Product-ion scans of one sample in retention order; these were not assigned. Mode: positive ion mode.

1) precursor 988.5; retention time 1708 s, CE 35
372.8 <16> 397.0 <27> 634.7 <30> 748.3 <37> 829.3 <67> 838.9 <77> 840.3 <29> 889.2 <100> 907.9 <51> 926.0 <48> 933.6 <8> 970.9 <30>

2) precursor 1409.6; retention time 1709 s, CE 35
1020.6 <100> 1021.2 <22> 1224.8 <39> 1302.9 <69> 1336.7 <20>

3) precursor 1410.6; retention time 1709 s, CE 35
1371.0 <100>

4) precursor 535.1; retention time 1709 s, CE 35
345.2 <2> 359.1 <100>

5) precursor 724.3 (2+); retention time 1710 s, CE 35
319.2 <21> 328.0 <12> 407.2 <26> 473.1 <31> 504.0 <10> 519.2 <11> 548.2 <35> 570.2 <70> 585.2 <12> 592.3 <27> 635.1 <15> 636.1 <11> 658.2 <100> 699.3 <9> 701.4 <10> 702.2 <29> 849.2 <94> 1007.3 <9> 1037.2 <10> 1169.0 <8> 1259.2 <16> 1315.3 <89>

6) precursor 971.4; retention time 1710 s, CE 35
663.6 <40> 759.9 <51> 789.3 <22> 791.9 <31> 795.0 <57> 806.8 <27> 822.6 <29> 838.3 <24> 863.2 <21> 873.1 <19> 882.9 <24> 887.9 <57> 894.5 <22> 907.4 <31> 910.3 <21> 930.4 <82> 933.7 <24> 934.9 <87> 935.5 <35> 942.0 <100> 942.7 <64> 950.2 <33>

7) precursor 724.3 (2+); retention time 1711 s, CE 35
319.1 <17> 328.2 <10> 407.2 <32> 473.0 <35> 498.3 <7> 504.3 <14> 539.1 <13> 548.1 <45> 563.9 <11> 570.2 <88> 592.2 <24> 635.2 <16> 636.1 <9> 658.2 <96> 702.2 <16> 830.1 <7> 849.2 <99> 951.0 <6> 1007.3 <12> 1169.3 <8> 1259.4 <17> 1315.2 <100>

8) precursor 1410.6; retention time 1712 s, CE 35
635.6 <54> 1117.5 <100>

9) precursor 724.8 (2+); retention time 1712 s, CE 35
319.1 <13> 328.2 <13> 394.2 <10> 407.0 <19> 473.0 <28> 504.4 <7> 548.2 <22> 548.8 <7> 561.2 <7> 570.3 <64> 592.3 <36> 635.2 <12> 658.3 <100> 700.9 <6> 702.3 <12> 813.1 <6> 849.2 <86> 1007.5 <11> 1037.3 <7> 1259.2 <12> 1315.2 <78> 1316.1 <7>

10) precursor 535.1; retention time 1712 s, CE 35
345.2 <13> 359.1 <100>

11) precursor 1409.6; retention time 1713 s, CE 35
1028.7 <57> 1152.8 <100> 1239.8 <23> 1326.9 <30>

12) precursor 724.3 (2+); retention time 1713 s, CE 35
319.2 <27> 328.2 <11> 394.2 <8> 407.1 <22> 473.2 <36> 504.2 <9> 526.4 <9> 547.6 <10> 548.4 <20> 561.1 <7> 564.0 <9> 570.1 <81> 592.1 <27> 635.2 <8> 636.3 <8> 658.2 <100> 702.1 <9> 803.2 <9> 849.3 <79> 1007.4 <13> 1259.1 <20> 1315.4 <90>

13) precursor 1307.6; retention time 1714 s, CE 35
740.0 <100> 838.4 <48>

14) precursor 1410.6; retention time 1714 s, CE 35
1247.5 <100>

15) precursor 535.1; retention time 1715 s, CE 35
345.1 <34> 359.1 <100>

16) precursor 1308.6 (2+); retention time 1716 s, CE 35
970.0 <14> 1094.6 <3> 1572.9 <100>

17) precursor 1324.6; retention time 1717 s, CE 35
556.3 <100> 597.2 <88> 634.7 <48> 1091.4 <19> 1096.0 <95> 1173.2 <72> 1194.8 <43>

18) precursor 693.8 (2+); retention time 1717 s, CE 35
352.1 <14> 441.6 <18> 456.3 <14> 484.9 <16> 508.3 <14> 522.0 <22> 575.7 <21> 593.3 <21> 620.3 <13> 648.5 <16> 649.3 <18> 657.3 <23> 675.2 <100> 680.6 <62> 716.8 <64> 728.2 <34> 793.8 <65> 797.9 <18> 805.5 <27> 841.0 <39> 1037.4 <57> 1242.1 <36>

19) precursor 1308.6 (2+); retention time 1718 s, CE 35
899.0 <10> 1436.4 <100>

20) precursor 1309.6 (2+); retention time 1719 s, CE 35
1073.1 <56> 1338.7 <18> 1426.7 <40> 1645.7 <100>

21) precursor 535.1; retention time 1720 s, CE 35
345.1 <64> 359.1 <100>

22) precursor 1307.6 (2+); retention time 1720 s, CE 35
441.4 <100>

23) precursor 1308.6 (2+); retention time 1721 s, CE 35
799.1 <4> 1235.7 <100> 1290.5 <7> 1291.6 <16>

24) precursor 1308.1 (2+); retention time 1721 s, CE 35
778.9 <100>

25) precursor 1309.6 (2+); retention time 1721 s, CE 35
686.4 <8> 1091.0 <100> 1246.3 <6> 1550.6 <57> 1611.4 <17>

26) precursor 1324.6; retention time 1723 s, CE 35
992.2 <44> 1148.8 <100>

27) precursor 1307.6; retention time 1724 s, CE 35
624.4 <31> 644.9 <60> 1198.3 <100> 1268.4 <18>

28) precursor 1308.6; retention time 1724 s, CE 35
481.5 <17> 626.6 <41> 663.3 <48> 818.6 <3> 886.4 <21> 1173.0 <100>

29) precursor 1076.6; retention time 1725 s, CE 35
886.8 <23> 929.3 <76> 964.7 <33> 1061.3 <100>

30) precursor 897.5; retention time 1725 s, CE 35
516.3 <3> 576.4 <9> 664.2 <22> 848.7 <22> 871.3 <58> 872.1 <22> 877.4 <100>

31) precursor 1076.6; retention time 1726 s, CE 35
582.6 <55> 1044.4 <100>

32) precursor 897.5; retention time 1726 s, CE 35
295.1 <38> 399.0 <39> 465.2 <38> 537.2 <100> 560.7 <34> 582.5 <12> 612.8 <44> 614.4 <44> 652.2 <30> 663.4 <29> 688.4 <67> 724.2 <49> 759.0 <62> 782.4 <25> 795.2 <36> 829.2 <14> 853.4 <24> 878.9 <78>

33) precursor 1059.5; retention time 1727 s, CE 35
413.5 <60> 735.5 <8> 817.1 <52> 895.6 <59> 904.9 <53> 978.0 <56> 1019.9 <27> 1027.1 <100> 1029.7 <60>

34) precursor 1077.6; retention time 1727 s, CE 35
901.4 <12> 942.2 <100> 955.9 <35> 1051.0 <54> 1060.2 <22> 1061.1 <13>

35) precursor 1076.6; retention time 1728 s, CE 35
1027.4 <100> 1047.7 <95> 1053.8 <21>

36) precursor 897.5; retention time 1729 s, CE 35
448.2 <9> 464.4 <8> 515.3 <19> 585.3 <9> 626.8 <5> 637.5 <61> 685.2 <48> 717.9 <6> 720.6 <4> 762.1 <56> 787.4 <13> 808.7 <39> 813.9 <5> 848.6 <29> 865.6 <6> 879.4 <100> 880.7 <51>

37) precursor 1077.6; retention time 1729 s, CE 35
783.0 <49> 847.6 <100> 902.3 <4> 933.6 <9> 961.0 <3> 965.9 <6> 1025.9 <94> 1036.4 <12> 1042.3 <87>

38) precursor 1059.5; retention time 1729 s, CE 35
486.3 <32> 551.2 <21> 577.2 <34> 658.7 <43> 685.4 <57> 690.3 <49> 763.2 <44> 779.0 <11> 780.5 <38> 799.7 <27> 829.2 <25> 881.7 <25> 887.8 <7> 901.8 <27> 907.4 <26> 915.8 <58> 916.6 <26> 920.9 <100> 928.7 <77> 964.7 <9> 999.0 <29> 1031.9 <75>

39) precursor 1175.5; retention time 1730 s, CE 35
761.5 <19> 955.5 <11> 1081.7 <58> 1089.0 <100>

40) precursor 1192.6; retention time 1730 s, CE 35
811.5 <80> 1088.8 <93> 1099.1 <16> 1132.0 <100> 1148.5 <25> 1162.1 <11> 1163.2 <19>

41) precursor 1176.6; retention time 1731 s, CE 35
465.6 <8> 696.1 <5> 715.8 <19> 718.5 <6> 853.6 <100> 945.6 <38> 996.4 <19> 1082.7 <24> 1101.7 <30> 1141.1 <14>

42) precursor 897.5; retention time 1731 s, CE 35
366.3 <19> 381.1 <4> 531.4 <8> 565.3 <9> 580.5 <10> 594.1 <7> 654.2 <21> 708.8 <53> 721.1 <11> 742.0 <33> 773.0 <14> 824.7 <40> 845.0 <29> 852.8 <12> 860.4 <100> 861.4 <28> 865.2 <19> 880.9 <98> 881.7 <78>

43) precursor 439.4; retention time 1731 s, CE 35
133.4 <3> 147.0 <3> 161.1 <5> 163.3 <4> 189.3 <9> 191.2 <100> 201.2 <8> 203.2 <52> 205.4 <9> 215.3 <5> 217.3 <13> 231.3 <5> 245.3 <7> 247.2 <3> 249.1 <15> 261.3 <3> 301.3 <3> 329.0 <4> 351.1 <17> 369.3 <3> 393.4 <47> 421.4 <8>

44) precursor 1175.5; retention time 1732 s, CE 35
721.1 <89> 950.7 <100> 1081.2 <38> 1139.7 <21>

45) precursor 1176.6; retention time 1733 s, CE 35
898.8 <18> 1031.6 <9> 1059.2 <34> 1081.7 <13> 1154.6 <100>

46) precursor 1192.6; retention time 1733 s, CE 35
408.0 <20> 1050.5 <22> 1111.3 <34> 1168.3 <50> 1171.9 <100> 1174.2 <16>

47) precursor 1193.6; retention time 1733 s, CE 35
472.8 <6> 1013.1 <15> 1025.4 <100> 1095.5 <12> 1175.0 <2>

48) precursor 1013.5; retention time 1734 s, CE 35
725.4 <100>

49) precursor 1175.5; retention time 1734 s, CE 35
738.0 <20> 884.3 <29> 978.7 <100>

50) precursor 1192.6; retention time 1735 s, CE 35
936.4 <27> 1028.9 <58> 1031.1 <27> 1118.6 <16> 1131.4 <100>

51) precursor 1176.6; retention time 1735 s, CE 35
688.8 <19> 824.7 <11> 850.2 <26> 998.7 <25> 1006.1 <100> 1025.6 <52> 1081.7 <10> 1082.6 <14> 1140.0 <15>

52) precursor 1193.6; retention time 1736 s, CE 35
855.2 <100> 1028.6 <18> 1032.1 <32> 1149.6 <51> 1156.6 <49> 1159.0 <26> 1166.5 <60>

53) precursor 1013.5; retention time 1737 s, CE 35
539.9 <25> 656.4 <100> 744.3 <44> 830.3 <20> 837.6 <79>

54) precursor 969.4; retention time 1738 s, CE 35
465.1 <100> 855.1 <69> 919.4 <81>

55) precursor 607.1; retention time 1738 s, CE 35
344.2 <2> 359.1 <100> 363.3 <1> 395.2 <19>

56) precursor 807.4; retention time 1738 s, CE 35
281.4 <17> 391.3 <25> 424.6 <23> 435.3 <28> 437.5 <33> 453.5 <17> 463.3 <15> 583.2 <37> 613.2 <21> 631.0 <35> 645.0 <23> 684.8 <32> 686.4 <16> 713.2 <17> 743.6 <36> 752.0 <17> 752.6 <81> 766.0 <31> 774.6 <100> 789.3 <83> 790.6 <27> 793.2 <15>

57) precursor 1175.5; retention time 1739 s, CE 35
735.4 <27> 1044.6 <44> 1081.7 <100> 1139.6 <42> 1157.4 <38>

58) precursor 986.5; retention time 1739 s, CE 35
359.2 <7> 379.4 <28> 407.5 <100> 419.3 <18> 435.4 <29> 447.8 <6> 453.2 <78> 471.0 <12> 623.5 <6> 713.1 <9> 743.2 <30> 763.3 <7> 789.2 <3> 820.7 <24> 829.7 <40> 854.3 <14> 933.2 <12>

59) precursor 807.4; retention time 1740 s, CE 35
292.3 <57> 337.2 <17> 425.3 <34> 435.6 <42> 459.4 <16> 461.3 <24> 464.1 <16> 466.2 <22> 492.2 <34> 595.2 <32> 627.3 <20> 631.5 <47> 644.8 <73> 651.3 <16> 715.6 <22> 721.6 <96> 743.2 <29> 770.9 <40> 774.9 <31> 779.5 <100> 788.8 <28> 789.5 <31>

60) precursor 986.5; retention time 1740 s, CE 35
321.3 <5> 381.3 <11> 389.5 <19> 394.0 <6> 407.3 <56> 409.4 <18> 425.1 <19> 427.2 <18> 429.4 <14> 435.2 <34> 453.4 <100> 470.8 <8> 523.7 <8> 639.4 <8> 659.2 <7> 669.3 <7> 743.4 <21> 760.9 <18> 770.6 <10> 789.2 <35> 806.8 <8> 938.4 <10>

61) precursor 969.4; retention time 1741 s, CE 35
429.3 <15> 437.3 <18> 498.8 <22> 547.1 <58> 773.6 <25> 816.0 <100> 827.4 <39> 860.6 <23> 951.4 <15>

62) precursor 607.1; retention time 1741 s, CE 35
344.1 <2> 359.1 <100> 363.3 <1> 395.2 <15>

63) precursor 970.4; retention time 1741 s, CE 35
358.8 <33> 387.1 <31> 479.3 <23> 686.7 <33> 812.3 <54> 887.4 <100> 910.7 <32> 939.1 <10> 942.6 <62> 952.4 <23>

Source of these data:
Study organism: Spinacia oleracea
Instrument: LTQ-FT (Thermo Fisher Scientific)
This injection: cultivar: Nihon; organism: Spinacia oleracea; tissue: leaf
Project: Comparison of leaf metabolites among spinach varieties
